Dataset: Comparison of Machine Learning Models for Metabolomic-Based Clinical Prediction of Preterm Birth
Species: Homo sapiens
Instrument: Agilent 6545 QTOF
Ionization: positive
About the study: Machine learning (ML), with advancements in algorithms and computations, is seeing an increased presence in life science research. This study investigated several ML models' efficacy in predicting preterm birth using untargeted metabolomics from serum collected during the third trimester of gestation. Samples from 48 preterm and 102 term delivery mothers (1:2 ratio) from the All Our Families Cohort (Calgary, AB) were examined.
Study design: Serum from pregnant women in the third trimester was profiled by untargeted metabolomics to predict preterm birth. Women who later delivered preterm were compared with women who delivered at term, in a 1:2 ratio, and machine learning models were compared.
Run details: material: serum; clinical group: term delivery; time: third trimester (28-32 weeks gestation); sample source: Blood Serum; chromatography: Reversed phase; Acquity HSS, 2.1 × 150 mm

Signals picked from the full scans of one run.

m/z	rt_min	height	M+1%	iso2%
139.112	6.55	6.6e2	-	-
237.146	6.55	2.7e3	15	-
219.097	6.55	1.0e3	-	-
157.122	6.55	9.6e2	-	-
291.120	6.56	6.0e2	-	-
280.188	6.57	7.2e2	-	-
178.099	6.57	2.8e3	-	-
235.094	6.57	1.8e3	-	-
522.331	6.57	6.8e2	-	-
146.547	6.57	6.7e2	-	-
205.122	6.58	7.6e2	-	-
121.088	6.58	2.4e3	-	-
216.099	6.58	6.5e2	-	-
463.269	6.59	5.5e2	-	-
521.328	6.60	2.6e3	-	-
241.140	6.60	5.7e2	-	-
267.120	6.60	2.8e3	-	-
122.096	6.60	1.4e3	-	-
263.125	6.61	1.7e3	-	-
370.257	6.61	1.5e3	-	-
260.221	6.61	1.0e3	-	-
277.176	6.61	6.4e2	-	-
236.162	6.61	6.4e2	-	-
243.158	6.62	1.4e3	-	-
261.169	6.62	1.2e3	-	-
565.354	6.63	2.8e3	23	-
305.134	6.63	1.5e3	-	-
171.138	6.63	1.4e3	-	-
287.182	6.63	1.3e3	-	-
170.575	6.63	1.0e3	-	-
331.208	6.63	1.8e3	17	-
352.172	6.64	2.3e3	21	-
214.143	6.64	5.6e2	-	-
122.964	6.65	6.0e2	-	-
269.114	6.66	6.0e2	-	-
281.135	6.67	1.2e3	-	-
257.136	6.67	5.8e2	-	-
225.110	6.67	5.2e2	-	-
241.177	6.68	1.1e3	-	-
231.098	6.68	5.4e2	-	-
609.380	6.68	2.7e3	28	-
311.145	6.68	9.2e2	-	-
142.562	6.68	6.2e2	-	-
331.151	6.69	1.2e3	-	-
285.166	6.69	1.2e3	-	-
653.406	6.70	2.1e3	32	-
247.130	6.71	9.2e2	-	-
313.161	6.71	2.1e3	15	-
327.176	6.73	2.7e3	16	-
271.114	6.73	1.7e3	-	-
375.234	6.73	1.6e3	24	-
207.099	6.75	1.8e3	-	-
360.211	6.75	1.2e3	41	-
697.432	6.75	1.2e3	-	-
238.142	6.76	9.9e2	-	-
340.210	6.76	1.1e3	-	-
741.458	6.76	8.5e2	33	-
301.161	6.76	6.8e2	-	-
382.224	6.77	1.8e3	40	-
208.133	6.77	1.1e3	-	-
269.171	6.77	1.1e3	-	-
406.218	6.77	1.8e3	27	-
118.122	6.77	5.4e2	-	-
297.130	6.78	3.6e3	15	-
261.109	6.78	1.1e3	-	-
497.233	6.78	6.6e2	-	-
237.146	6.78	2.3e3	-	-
227.125	6.78	8.3e2	-	-
237.109	6.79	1.8e3	-	-
323.182	6.79	1.1e3	-	-
419.260	6.79	8.5e2	-	-
334.236	6.79	1.1e3	-	-
158.154	6.80	9.4e2	-	-
142.122	6.80	8.8e2	-	-
112.059	6.81	8.0e2	-	-
183.101	6.81	7.9e2	-	-
123.080	6.81	6.5e2	-	-
404.237	6.81	1.6e3	45	-
267.120	6.81	1.0e3	-	-
91.547	6.81	5.9e2	-	-
249.145	6.82	2.3e3	16	-
399.197	6.82	1.5e3	20	-
178.122	6.82	6.3e2	-	-
217.081	6.82	1.2e3	-	-
329.192	6.82	9.4e2	-	-
200.104	6.82	6.6e2	-	-
332.242	6.82	5.9e2	-	-
171.138	6.82	5.4e2	-	-
195.099	6.82	5.2e2	-	-
277.104	6.83	2.2e3	19	-
244.226	6.83	1.7e3	-	-
126.549	6.83	1.2e3	-	-
339.176	6.83	1.2e3	-	-
426.250	6.83	1.3e3	44	-
155.107	6.83	1.1e3	-	-
210.146	6.83	9.2e2	-	-
292.190	6.84	1.8e3	19	-
128.951	6.85	1.3e3	-	-
271.189	6.85	1.1e3	-	-
164.077	6.85	1.1e3	-	-
177.088	6.85	8.7e2	-	-
345.188	6.85	6.3e2	-	-
425.213	6.85	6.2e2	-	-
184.591	6.85	6.0e2	-	-
463.286	6.85	5.5e2	-	-
370.257	6.85	1.8e3	23	-
211.596	6.85	1.2e3	-	-
205.119	6.85	8.0e2	-	-
289.200	6.85	5.6e2	-	-
176.104	6.86	5.3e2	-	-
219.174	6.87	7.7e2	-	-
277.140	6.88	1.6e3	-	-
448.263	6.88	1.2e3	49	-
470.276	6.88	9.8e2	46	-
315.176	6.88	6.8e2	-	-
389.213	6.89	7.0e2	-	-
337.125	6.90	3.1e3	16	-
263.161	6.90	1.9e3	-	-
301.198	6.90	1.5e3	-	-
264.158	6.90	9.1e2	-	-
96.960	6.90	5.4e2	-	-
457.203	6.90	5.7e2	-	-
473.234	6.91	1.1e3	-	-
262.141	6.91	8.3e2	-	-
293.171	6.91	8.0e2	-	-
492.289	6.91	6.5e2	-	-
349.161	6.91	5.2e2	-	-
142.056	6.92	1.9e3	-	-
195.137	6.92	1.7e3	-	-
203.127	6.92	1.4e3	-	-
238.146	6.92	1.2e3	-	-
302.044	6.92	1.1e3	-	-
298.072	6.92	6.4e2	-	-
304.069	6.92	6.1e2	-	-
458.159	6.92	5.4e2	-	-
443.194	6.93	2.6e3	17	-
153.091	6.93	1.5e3	-	-
271.150	6.93	1.5e3	-	-
287.080	6.93	1.2e3	-	-
112.036	6.93	1.1e3	-	-
230.175	6.93	7.0e2	-	-
202.120	6.93	6.4e2	-	-
471.192	6.93	6.1e2	-	-
162.068	6.93	6.0e2	-	-
465.176	6.93	5.7e2	-	-
309.129	6.93	5.4e2	-	-
332.067	6.93	5.3e2	-	-
125.096	6.93	3.0e3	-	-
157.122	6.93	2.8e3	-	-
355.171	6.93	1.1e3	-	-
367.171	6.93	1.0e3	-	-
309.061	6.93	6.1e2	-	-
132.549	6.94	2.4e3	-	-
135.080	6.94	1.5e3	-	-
282.101	6.94	1.4e3	-	-
263.125	6.94	1.3e3	-	-
107.086	6.94	1.1e3	-	-
198.185	6.94	8.2e2	-	-
326.051	6.94	7.3e2	-	-
91.054	6.94	5.8e2	-	-
209.117	6.94	2.7e3	13	-
439.192	6.94	1.0e3	-	-
167.065	6.94	8.4e2	-	-
241.119	6.95	1.8e3	-	-
223.094	6.95	1.3e3	-	-
288.154	6.95	5.4e2	-	-
251.161	6.96	2.6e3	-	-
163.038	6.97	1.5e3	-	-
423.198	6.97	2.5e3	23	-
158.153	6.97	1.4e3	-	-
217.046	6.97	1.0e3	-	-
355.208	6.97	9.8e2	-	-
283.114	6.97	7.1e2	-	-
277.134	6.97	5.8e2	-	-
279.038	6.98	1.3e3	-	-
331.208	6.98	6.2e2	-	-
249.109	6.99	8.4e2	-	-
328.246	6.99	5.3e2	-	-
337.161	7.00	4.0e3	14	-
84.959	7.00	1.3e3	-	-
169.086	7.00	5.7e2	-	-
161.552	7.01	5.2e2	-	-
324.177	7.01	6.4e2	-	-
237.109	7.02	2.6e3	-	-
343.091	7.02	6.7e2	-	-
209.151	7.02	6.4e2	-	-
89.507	7.03	2.4e3	-	-
186.149	7.04	1.7e3	-	-
253.140	7.04	1.4e3	-	-
157.083	7.04	5.2e2	-	-
381.187	7.05	1.6e3	-	-
173.165	7.05	1.2e3	-	-
483.254	7.05	1.3e3	23	-
337.197	7.05	9.2e2	-	-
283.150	7.05	8.8e2	-	-
233.114	7.06	1.3e3	-	-
535.344	7.06	1.0e3	29	-
236.162	7.07	3.0e3	13	-
447.291	7.07	8.4e2	-	-
119.086	7.07	7.4e2	-	-
